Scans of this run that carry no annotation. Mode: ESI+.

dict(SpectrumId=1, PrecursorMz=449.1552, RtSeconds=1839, mz_values=[235.988, 254.283, 320.230, 366.818, 380.901, 389.068, 389.899, 390.908, 403.185, 404.982, 407.102, 430.889, 431.512, 433.073], intensity_values=[100, 3, 4, 4, 17, 3, 1, 4, 8, 3, 2, 20, 3, 8])

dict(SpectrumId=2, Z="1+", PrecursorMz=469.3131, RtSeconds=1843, mz_values=[325.049, 326.227, 339.110, 383.861, 386.772, 400.905, 401.864, 418.497, 422.870, 425.121, 450.358, 451.071, 451.674, 452.379], intensity_values=[23, 4, 9, 4, 4, 100, 8, 3, 15, 4, 5, 24, 19, 10])

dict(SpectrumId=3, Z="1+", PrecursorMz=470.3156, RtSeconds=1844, mz_values=[151.002, 256.935, 384.783, 401.849, 402.883, 409.904, 411.057, 423.950, 424.898, 426.062, 428.190, 449.920, 451.807, 452.508], intensity_values=[11, 69, 25, 53, 32, 29, 29, 53, 14, 27, 12, 17, 100, 16])

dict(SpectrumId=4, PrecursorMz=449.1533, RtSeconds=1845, mz_values=[236.036, 254.162, 319.049, 364.983, 366.903, 379.016, 380.886, 388.976, 403.041, 405.044, 429.945, 430.525, 431.165, 433.110], intensity_values=[100, 4, 2, 2, 2, 2, 22, 7, 13, 4, 2, 5, 14, 4])

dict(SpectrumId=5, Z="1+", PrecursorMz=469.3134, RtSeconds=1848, mz_values=[310.955, 322.105, 325.015, 338.975, 383.936, 384.717, 400.827, 408.895, 410.837, 422.661, 423.269, 423.914, 450.740, 452.372], intensity_values=[4, 4, 16, 9, 3, 4, 100, 8, 13, 9, 3, 14, 21, 11])

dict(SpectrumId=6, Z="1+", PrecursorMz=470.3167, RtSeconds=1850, mz_values=[256.970, 387.756, 401.816, 402.911, 409.924, 410.968, 412.087, 423.931, 425.007, 425.996, 442.503, 450.041, 451.841, 452.803], intensity_values=[51, 13, 92, 45, 13, 44, 12, 47, 34, 49, 9, 27, 100, 38])

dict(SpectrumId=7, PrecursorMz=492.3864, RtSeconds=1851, mz_values=[171.002, 362.759, 364.923, 368.365, 424.013, 424.917, 432.909, 446.116, 446.986, 448.300, 450.270, 450.784, 473.820, 474.850], intensity_values=[100, 6, 5, 4, 6, 25, 11, 5, 7, 5, 4, 5, 20, 21])

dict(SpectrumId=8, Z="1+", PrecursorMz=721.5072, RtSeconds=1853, mz_values=[283.310, 321.311, 584.912, 652.861, 653.889, 660.795, 661.413, 674.770, 675.513, 681.012, 686.901, 693.225, 698.284, 702.633], intensity_values=[15, 4, 6, 100, 30, 13, 5, 18, 17, 9, 7, 4, 9, 6])

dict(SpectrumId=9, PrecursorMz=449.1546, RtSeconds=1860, mz_values=[133.136, 235.952, 255.274, 318.927, 320.083, 335.047, 337.038, 380.863, 382.042, 388.953, 402.909, 404.826, 430.747, 433.057], intensity_values=[1, 100, 2, 13, 6, 4, 3, 15, 1, 2, 5, 5, 27, 9])

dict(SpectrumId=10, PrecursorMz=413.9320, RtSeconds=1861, mz_values=[189.000, 283.263, 283.885, 301.140, 302.125, 324.997, 345.812, 354.061, 372.816, 390.440, 390.946, 395.233, 395.873, 397.355], intensity_values=[10, 7, 9, 100, 7, 6, 21, 8, 33, 5, 8, 20, 14, 5])

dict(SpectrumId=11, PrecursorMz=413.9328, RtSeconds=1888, mz_values=[201.138, 257.229, 282.915, 301.201, 330.090, 338.689, 355.413, 365.947, 369.951, 372.952, 384.654, 390.697, 391.377, 404.362], intensity_values=[4, 9, 6, 8, 6, 5, 5, 4, 8, 100, 11, 15, 11, 17])

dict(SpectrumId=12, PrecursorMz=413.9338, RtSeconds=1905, mz_values=[129.000, 208.909, 243.946, 299.006, 301.154, 302.271, 345.957, 347.182, 367.876, 370.051, 372.929, 386.091, 390.682, 395.696], intensity_values=[5, 5, 13, 19, 70, 20, 12, 5, 13, 14, 100, 6, 11, 65])

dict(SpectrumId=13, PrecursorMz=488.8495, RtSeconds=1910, mz_values=[291.680, 344.859, 358.822, 400.907, 415.140, 417.412, 420.785, 428.863, 429.939, 442.921, 444.821, 446.814, 458.951, 488.854], intensity_values=[4, 4, 98, 100, 11, 4, 4, 12, 9, 21, 7, 5, 5, 4])

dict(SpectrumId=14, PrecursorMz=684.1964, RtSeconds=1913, mz_values=[207.042, 221.166, 267.092, 341.079, 355.007, 428.929, 516.927, 535.821, 540.284, 576.526, 615.940, 660.713, 665.684, 666.702], intensity_values=[1, 4, 4, 28, 18, 100, 3, 2, 3, 3, 1, 5, 2, 3])

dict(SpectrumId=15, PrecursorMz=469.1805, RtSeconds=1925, mz_values=[297.182, 310.953, 324.957, 380.455, 393.046, 400.897, 401.761, 409.007, 410.093, 417.909, 422.790, 450.801, 454.677], intensity_values=[3, 49, 15, 4, 11, 100, 8, 16, 17, 4, 38, 72, 9])

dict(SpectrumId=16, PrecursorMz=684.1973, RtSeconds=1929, mz_values=[221.010, 251.046, 267.111, 341.026, 355.038, 429.011, 585.226, 637.942, 655.090, 665.807, 667.005, 668.133, 669.045, 674.810], intensity_values=[5, 2, 2, 39, 21, 100, 2, 8, 3, 4, 3, 2, 7, 3])

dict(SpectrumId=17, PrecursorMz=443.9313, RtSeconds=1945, mz_values=[221.144, 228.772, 230.874, 281.044, 337.308, 359.182, 385.000, 397.994, 416.182, 420.397, 425.937], intensity_values=[23, 21, 57, 11, 10, 3, 4, 100, 3, 9, 28])

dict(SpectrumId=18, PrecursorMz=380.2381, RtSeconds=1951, mz_values=[166.993, 221.047, 236.017, 280.767, 290.141, 295.045, 304.727, 320.083, 324.049, 334.045, 334.684, 336.909, 339.050, 361.922], intensity_values=[8, 4, 100, 4, 5, 4, 2, 8, 5, 43, 4, 2, 4, 26])

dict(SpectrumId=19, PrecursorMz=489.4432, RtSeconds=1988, mz_values=[274.946, 281.046, 315.325, 352.869, 400.919, 402.029, 418.047, 418.874, 420.944, 429.041, 429.921, 443.831, 470.951, 471.719], intensity_values=[4, 5, 4, 3, 100, 13, 4, 4, 17, 6, 5, 9, 12, 7])

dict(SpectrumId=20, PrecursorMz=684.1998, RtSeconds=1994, mz_values=[220.945, 285.174, 341.017, 355.032, 429.016, 445.047, 470.926, 502.993, 576.680, 627.310, 666.871], intensity_values=[2, 3, 27, 14, 100, 2, 3, 4, 2, 2, 1])

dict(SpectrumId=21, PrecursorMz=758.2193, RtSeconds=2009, mz_values=[220.909, 249.008, 264.990, 281.034, 341.113, 355.056, 415.176, 428.905, 503.048, 576.636, 610.182, 611.909, 621.690, 673.727], intensity_values=[2, 8, 10, 100, 11, 10, 9, 12, 16, 2, 3, 2, 4, 2])

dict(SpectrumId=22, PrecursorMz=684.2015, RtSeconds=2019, mz_values=[207.168, 220.946, 267.057, 280.989, 340.975, 355.093, 429.028, 445.039, 503.130], intensity_values=[5, 3, 4, 4, 33, 19, 100, 3, 2])

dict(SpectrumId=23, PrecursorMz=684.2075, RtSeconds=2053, mz_values=[267.040, 281.073, 340.952, 355.055, 428.510, 429.076, 444.848, 522.672, 538.173, 615.720, 624.237, 626.900, 650.601, 672.179], intensity_values=[5, 5, 41, 24, 10, 100, 3, 2, 3, 4, 2, 4, 2, 5])

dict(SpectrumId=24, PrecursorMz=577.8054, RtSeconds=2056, mz_values=[221.000, 281.137, 355.100, 415.053, 416.189, 476.091, 489.182, 518.091, 531.929, 532.963, 560.143, 560.774, 567.677, 569.321], intensity_values=[100, 8, 20, 8, 24, 4, 3, 4, 16, 7, 7, 9, 7, 6])

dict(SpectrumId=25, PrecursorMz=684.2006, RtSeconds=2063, mz_values=[221.114, 281.047, 312.682, 341.088, 355.157, 428.897, 445.404, 502.678, 616.903, 625.536, 633.315, 637.910, 666.098, 666.952], intensity_values=[4, 1, 1, 17, 22, 100, 1, 1, 2, 2, 1, 2, 2, 2])

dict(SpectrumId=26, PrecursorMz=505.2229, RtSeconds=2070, mz_values=[281.125, 282.082, 283.090, 358.735, 417.084, 436.864, 437.692, 444.962, 459.925, 462.361, 482.771, 486.686, 487.685, 489.036], intensity_values=[46, 38, 100, 19, 12, 9, 5, 5, 11, 7, 10, 5, 6, 11])

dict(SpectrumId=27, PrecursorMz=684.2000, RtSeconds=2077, mz_values=[207.113, 221.125, 251.014, 267.030, 281.057, 295.232, 340.960, 355.051, 428.927, 637.850, 666.706], intensity_values=[3, 5, 3, 4, 4, 1, 26, 18, 100, 4, 3])

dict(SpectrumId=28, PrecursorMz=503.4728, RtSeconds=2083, mz_values=[221.000, 280.951, 299.168, 340.980, 414.991, 457.005, 457.948, 459.007, 485.868], intensity_values=[10, 100, 2, 10, 17, 2, 2, 2, 1])

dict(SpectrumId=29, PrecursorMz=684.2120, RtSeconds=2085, mz_values=[220.773, 250.960, 266.976, 280.958, 339.233, 341.057, 355.112, 428.897, 444.885, 503.129, 548.415, 609.720, 615.834, 623.957], intensity_values=[1, 1, 2, 2, 1, 39, 18, 100, 3, 1, 1, 2, 3, 2])

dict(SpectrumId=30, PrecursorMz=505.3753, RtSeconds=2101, mz_values=[262.861, 281.095, 282.141, 283.021, 342.991, 401.128, 416.900, 421.138, 436.927, 458.773, 459.870, 484.960, 486.898, 489.095], intensity_values=[4, 43, 21, 100, 21, 5, 32, 7, 13, 15, 6, 4, 12, 6])

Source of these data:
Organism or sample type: Mus musculus
Instrument: LTQ-FT Thermo Scientific
This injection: treatment: fed normal chow diet; genotype: wild type; material: hepatocyte lipid droplets; method: TG positive mode LC-MS, LTQ ion trap
Study: MetaboLights MTBLS26 - GNPS Lipidomic analysis of lipid droplets from murine hepatocytes reveals distinct signatures for nutritional stress.
Tags: murine
Repository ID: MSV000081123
